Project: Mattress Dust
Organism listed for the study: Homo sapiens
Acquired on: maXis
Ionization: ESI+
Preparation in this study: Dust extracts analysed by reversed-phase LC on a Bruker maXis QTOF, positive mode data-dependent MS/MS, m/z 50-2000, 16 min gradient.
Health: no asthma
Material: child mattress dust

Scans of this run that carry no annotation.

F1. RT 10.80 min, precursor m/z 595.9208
(177.113 100),(133.087 92),(144.078 77),(333.190 49),(166.091 41),(421.236 40),(377.214 33),(188.104 28)
(221.138 27),(375.199 18),(134.088 18),(569.315 17),(469.351 16),(155.101 15),(117.090 15),(471.332 14)
(102.066 13),(455.335 13),(287.147 13),(422.249 12),(419.228 12),(465.261 12)

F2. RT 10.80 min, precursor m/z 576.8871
(576.887 100),(133.086 6),(177.113 4),(144.077 4),(166.090 3),(569.315 2),(377.214 2),(333.187 2)
(421.243 2),(221.140 2),(570.311 2),(375.200 1),(210.117 1),(441.351 1),(525.286 1)

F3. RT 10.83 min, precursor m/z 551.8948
(133.087 100),(177.113 56),(144.077 56),(166.090 53),(525.289 30),(377.213 30),(421.239 28),(188.103 19)
(333.191 18),(481.261 17),(419.222 16),(221.140 15),(375.199 14),(124.082 13),(435.215 12),(378.221 12)
(485.350 11),(178.115 11),(457.314 11),(210.115 10)

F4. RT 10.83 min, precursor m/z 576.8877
(576.886 100),(177.111 5),(144.077 4),(133.086 3),(421.240 3),(188.103 2),(333.188 2),(569.313 2)
(570.318 2),(166.092 2),(419.226 1),(210.119 1),(465.277 1),(199.094 1),(377.215 1),(551.303 1)
(221.139 1),(501.342 1),(375.196 1)

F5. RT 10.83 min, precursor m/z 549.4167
(133.087 100),(177.112 80),(144.079 59),(333.185 40),(166.091 37),(377.214 33),(525.288 26),(124.083 25)
(221.140 23),(421.243 21),(210.115 17),(188.105 17),(375.199 15),(146.097 14),(455.332 12),(501.338 12)
(155.102 12),(309.191 12),(435.224 12),(419.227 12),(481.274 12),(529.372 11)

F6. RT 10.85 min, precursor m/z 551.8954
(177.113 100),(133.087 96),(166.091 55),(144.077 47),(221.139 44),(377.214 40),(333.188 30),(421.240 29)
(525.289 28),(289.165 28),(375.202 27),(188.103 26),(378.217 20),(298.350 16),(481.263 16),(102.068 14)
(501.348 13),(419.225 13),(232.129 13),(526.286 12),(507.276 12),(471.333 12)

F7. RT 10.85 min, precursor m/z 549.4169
(133.087 100),(177.112 84),(144.078 61),(166.091 43),(525.291 31),(377.213 27),(221.141 26),(421.245 26)
(333.190 22),(188.105 22),(178.119 19),(124.082 16),(298.347 15),(102.068 15),(499.358 15),(287.151 12)
(331.172 12),(210.113 11),(289.162 11),(155.176 11),(513.382 11)

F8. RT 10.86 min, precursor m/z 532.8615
(532.862 100),(177.112 9),(133.087 9),(421.242 4),(221.139 4),(333.189 3),(525.288 3),(144.077 3)
(377.219 3),(166.091 2)

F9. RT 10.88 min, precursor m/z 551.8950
(133.088 100),(177.113 57),(166.091 51),(144.077 35),(188.103 29),(377.212 26),(525.292 25),(481.265 19)
(298.348 19),(441.324 17),(333.191 16),(221.140 16),(421.239 14),(375.199 14),(485.345 14)

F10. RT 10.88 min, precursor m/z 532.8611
(532.861 100),(177.113 7),(144.076 6),(133.086 5),(525.288 5),(421.241 5),(526.297 4),(166.092 3)
(333.185 3),(377.214 3),(199.096 3),(221.140 2),(305.157 2),(378.215 2),(419.223 2),(395.227 2)

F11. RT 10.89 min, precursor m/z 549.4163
(133.087 100),(188.102 88),(177.115 86),(298.344 79),(144.076 69),(377.214 56),(166.089 53)

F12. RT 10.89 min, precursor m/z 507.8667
(177.113 100),(133.087 99),(144.077 67),(166.089 42),(481.259 31),(419.224 23),(377.216 21),(134.090 21)
(221.139 20),(378.215 17),(437.235 16),(210.120 16)

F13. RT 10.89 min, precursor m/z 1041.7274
(1041.725 100),(133.086 4)

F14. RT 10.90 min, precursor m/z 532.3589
(532.359 100),(144.078 5),(133.085 4),(377.214 4),(525.285 4),(421.243 3),(177.111 3),(166.090 3)
(188.101 2),(333.190 2),(481.265 2),(221.139 2),(463.253 2),(526.282 2),(375.199 2)

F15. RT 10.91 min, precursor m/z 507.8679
(133.085 100),(177.111 77),(144.077 63),(481.263 51),(377.211 49),(166.090 38),(221.137 35),(419.226 26)
(155.097 24),(188.102 24),(421.236 23),(375.197 20),(485.340 19),(134.092 18),(178.114 16),(333.192 14)
(499.357 14)

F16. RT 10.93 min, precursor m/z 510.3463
(510.345 100),(166.091 8),(144.079 6),(481.263 5),(377.217 5),(467.346 4),(177.113 4),(333.187 4)
(468.351 3),(133.089 3),(421.244 2),(265.168 2),(188.102 2),(378.229 2),(482.256 2),(134.088 2)

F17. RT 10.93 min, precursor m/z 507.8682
(133.085 100),(177.111 95),(144.078 89),(166.089 54),(377.213 50),(481.254 43),(467.349 34),(134.090 32)
(155.097 32),(463.247 28),(421.240 28),(333.185 25),(437.234 25),(419.227 22)

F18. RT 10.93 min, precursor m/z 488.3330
(488.334 100),(481.256 7),(144.076 6),(166.089 5),(177.114 4),(485.371 4)

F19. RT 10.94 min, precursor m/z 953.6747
(953.674 100),(177.112 3),(133.087 2),(949.723 2),(950.723 1)

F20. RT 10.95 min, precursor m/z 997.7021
(997.703 100)

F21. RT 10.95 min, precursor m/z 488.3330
(488.333 100),(177.112 10),(481.269 8),(133.087 5),(144.078 5),(188.102 5),(421.235 4),(437.238 4)
(166.089 4),(485.340 4)

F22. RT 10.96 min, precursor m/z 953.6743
(953.675 100),(133.088 2),(949.723 2),(950.728 2),(178.114 2),(177.112 1)

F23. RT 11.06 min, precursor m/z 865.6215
(865.621 100),(778.569 5)

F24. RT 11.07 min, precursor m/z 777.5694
(777.570 100),(133.085 1),(775.548 1),(184.074 1),(177.115 1),(774.609 1)

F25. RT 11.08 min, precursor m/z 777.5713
(777.570 100),(133.086 1)

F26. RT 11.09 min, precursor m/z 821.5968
(821.596 100)

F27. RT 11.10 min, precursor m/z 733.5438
(733.543 100),(733.751 1),(732.531 1)

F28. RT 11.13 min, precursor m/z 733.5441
(733.543 100),(730.586 1)

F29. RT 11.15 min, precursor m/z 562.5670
(562.567 100),(281.296 53),(282.280 48),(283.284 5)

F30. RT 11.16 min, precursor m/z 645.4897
(645.491 100),(309.280 1)

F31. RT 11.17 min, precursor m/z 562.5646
(562.566 100),(281.296 70),(282.281 40),(283.282 10)

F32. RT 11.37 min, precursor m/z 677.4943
(677.497 100),(311.294 7),(675.475 5),(283.264 3),(186.086 3),(675.992 2)

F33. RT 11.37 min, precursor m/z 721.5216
(721.520 100),(283.266 9),(718.551 7),(719.552 4)

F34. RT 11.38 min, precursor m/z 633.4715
(633.471 100),(631.458 6),(631.961 3)

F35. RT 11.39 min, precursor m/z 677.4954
(677.497 100),(311.297 8),(675.536 4),(674.527 3),(255.232 2)

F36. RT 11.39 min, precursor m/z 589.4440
(589.443 100),(587.431 14),(587.932 11),(127.037 3)

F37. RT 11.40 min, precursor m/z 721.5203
(721.520 100),(283.261 10),(718.547 8),(718.508 5),(211.093 4),(533.387 4),(719.525 4),(719.594 3)

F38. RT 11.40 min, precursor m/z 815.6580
(815.659 100),(447.290 6),(737.505 5)

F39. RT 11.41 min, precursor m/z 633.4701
(633.468 100),(631.458 7),(631.959 4),(515.393 2)

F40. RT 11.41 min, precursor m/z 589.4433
(589.443 100),(587.428 12),(587.934 8)

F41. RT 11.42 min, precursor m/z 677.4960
(677.496 100),(675.495 4),(283.260 4),(311.296 4),(675.533 3),(255.230 3)

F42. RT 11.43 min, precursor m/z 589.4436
(589.444 100),(587.434 11),(587.930 5),(463.308 3),(156.075 2)

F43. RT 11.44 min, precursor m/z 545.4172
(545.417 100),(419.280 4),(293.134 3)

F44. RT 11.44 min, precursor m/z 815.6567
(815.655 100),(815.560 33),(816.060 25),(814.566 22),(815.069 14)

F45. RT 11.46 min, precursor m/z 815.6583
(815.657 100),(815.561 21),(814.565 20),(815.073 17),(816.063 11)

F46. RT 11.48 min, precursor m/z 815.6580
(815.657 100),(814.565 17),(815.566 14),(815.065 11),(816.064 11)

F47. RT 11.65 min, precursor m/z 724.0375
(283.264 100),(284.267 25),(197.230 23),(117.090 17),(255.235 15)

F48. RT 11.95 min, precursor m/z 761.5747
(761.575 100),(758.552 6),(759.468 5)

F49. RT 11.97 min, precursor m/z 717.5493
(717.549 100),(283.264 14),(714.517 3),(284.267 3),(715.518 3),(255.229 2)

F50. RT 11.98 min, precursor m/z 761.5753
(761.574 100),(759.469 6),(184.071 5)

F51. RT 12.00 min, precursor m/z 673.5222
(673.522 100),(283.264 5),(671.485 1),(255.232 1)

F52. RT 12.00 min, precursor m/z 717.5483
(717.549 100),(283.264 12),(714.517 4),(715.518 3)

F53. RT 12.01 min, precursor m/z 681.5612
(681.560 100),(679.514 5)

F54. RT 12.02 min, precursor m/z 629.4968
(629.496 100),(627.485 2),(283.262 1)

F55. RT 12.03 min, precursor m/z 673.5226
(673.523 100),(283.264 4),(671.490 2)

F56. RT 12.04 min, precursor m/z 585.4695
(585.470 100),(583.452 8)

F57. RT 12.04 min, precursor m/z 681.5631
(681.562 100),(679.530 6),(283.271 5)

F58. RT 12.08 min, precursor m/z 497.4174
(497.418 100),(495.569 12),(494.565 10),(250.254 1),(270.316 1),(271.328 1)

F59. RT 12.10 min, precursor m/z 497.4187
(497.419 100),(494.565 14),(495.569 12),(270.317 2),(250.253 1)

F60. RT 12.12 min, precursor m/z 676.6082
(283.264 100),(284.265 22),(255.232 15),(674.523 11),(673.521 9),(311.298 6)

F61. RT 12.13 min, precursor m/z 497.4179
(497.417 100),(494.566 32),(495.570 32),(270.316 4),(271.319 2)

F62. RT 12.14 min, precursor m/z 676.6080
(283.264 100),(284.267 31),(255.231 16),(673.527 7),(269.247 5),(297.276 5),(311.301 5),(674.524 4)

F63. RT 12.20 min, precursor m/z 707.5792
(707.577 100),(705.003 25),(704.505 23),(705.509 21),(706.003 8)
